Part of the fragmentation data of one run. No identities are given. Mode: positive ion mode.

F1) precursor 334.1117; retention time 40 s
```
53.0246/47
62.9823/61
66.0143/54
80.9484/185
189.2132/71
196.0344/127
202.0698/1000
215.8280/65
216.1163/62
312.0149/90
334.1117/266
```

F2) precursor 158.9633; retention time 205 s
```
55.9352/230
56.9429/33
70.0657/57
72.0814/359
72.9377/120
78.9975/35
88.9690/43
90.9481/143
90.9770/783
97.0079/47
98.0968/140
100.1121/34
106.0273/31
106.9922/180
107.9505/50
109.1182/32
113.9638/1000
114.9715/95
125.0025/158
125.9612/60
128.9509/254
131.9743/350
132.9695/41
135.9451/156
141.1383/48
141.9584/51
146.9613/95
149.9848/37
```

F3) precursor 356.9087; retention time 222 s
```
80.9484/111
90.9771/1000
103.9008/45
153.9826/42
181.8096/50
220.9342/538
288.9215/188
294.7404/51
353.9467/53
```

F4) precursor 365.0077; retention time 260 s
```
61.9746/65
62.9824/845
80.9484/186
82.9454/110
90.9771/389
131.0079/442
132.0157/173
165.8049/51
167.0854/1000
168.0888/111
220.9346/81
237.2949/50
279.0163/80
332.9046/53
```

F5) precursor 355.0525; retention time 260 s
```
57.0706/35
62.9824/21
80.9484/57
82.9454/76
89.0601/23
90.9771/344
118.9716/32
133.0857/27
167.0853/86
220.9342/236
244.9749/22
287.0650/1000
288.0682/191
288.9211/87
308.8992/28
335.2155/26
```

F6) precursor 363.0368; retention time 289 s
```
61.9746/30
62.9824/161
80.9484/124
82.9454/40
90.9771/555
131.0080/365
132.0158/32
158.9639/207
226.9510/46
276.9999/1000
278.0032/168
278.9967/221
295.0110/31
363.0368/228
```

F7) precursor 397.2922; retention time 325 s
```
57.0706/126
63.9476/66
64.9780/113
80.9484/245
89.0602/110
90.9772/134
148.8127/68
171.1245/76
192.9394/95
262.9221/79
263.1241/78
379.3131/262
397.2923/1000
```

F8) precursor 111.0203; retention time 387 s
```
69.0454/185
70.0658/129
72.9378/78
77.9993/158
79.9122/60
83.0609/156
87.0045/1000
88.0047/639
89.0024/260
89.0849/64
96.0097/172
97.0098/325
98.0076/158
107.9964/76
```

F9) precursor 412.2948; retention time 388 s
```
58.0111/52
64.9782/67
80.9484/274
82.9453/176
90.9770/919
158.9642/257
216.9225/108
218.9201/116
226.9511/98
247.8947/78
263.1588/73
376.3181/1000
377.3208/256
412.2953/109
```

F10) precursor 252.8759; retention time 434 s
```
55.0551/71
57.0707/123
60.0452/73
69.0706/153
81.0705/54
83.0862/174
97.1018/142
127.0421/51
164.1456/49
164.1916/52
184.8886/1000
185.8888/141
207.0974/56
212.2366/241
244.2429/52
```

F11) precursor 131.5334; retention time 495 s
```
62.9298/23
78.9993/39
88.0047/1000
89.0024/484
90.0012/30
97.0099/547
98.0076/241
98.9616/26
100.0143/48
111.0204/45
112.0182/21
115.9642/447
116.9720/50
117.9596/198
121.9662/24
```

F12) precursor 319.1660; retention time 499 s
```
59.0610/12
64.9780/20
71.0118/9
90.9771/157
91.0263/11
98.0717/12
107.9669/15
110.0945/10
123.9378/11
135.8750/11
154.0974/10
158.1229/10
162.0875/12
182.8942/18
184.8887/451
230.2014/11
250.9149/16
252.8756/61
267.8755/12
319.1660/1000
```

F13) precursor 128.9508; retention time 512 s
```
77.9993/74
86.0069/59
87.0045/1000
96.0097/136
111.9686/56
113.9639/780
```

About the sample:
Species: Homo sapiens
Acquired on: Q Exactive
Material: blood plasma
Title: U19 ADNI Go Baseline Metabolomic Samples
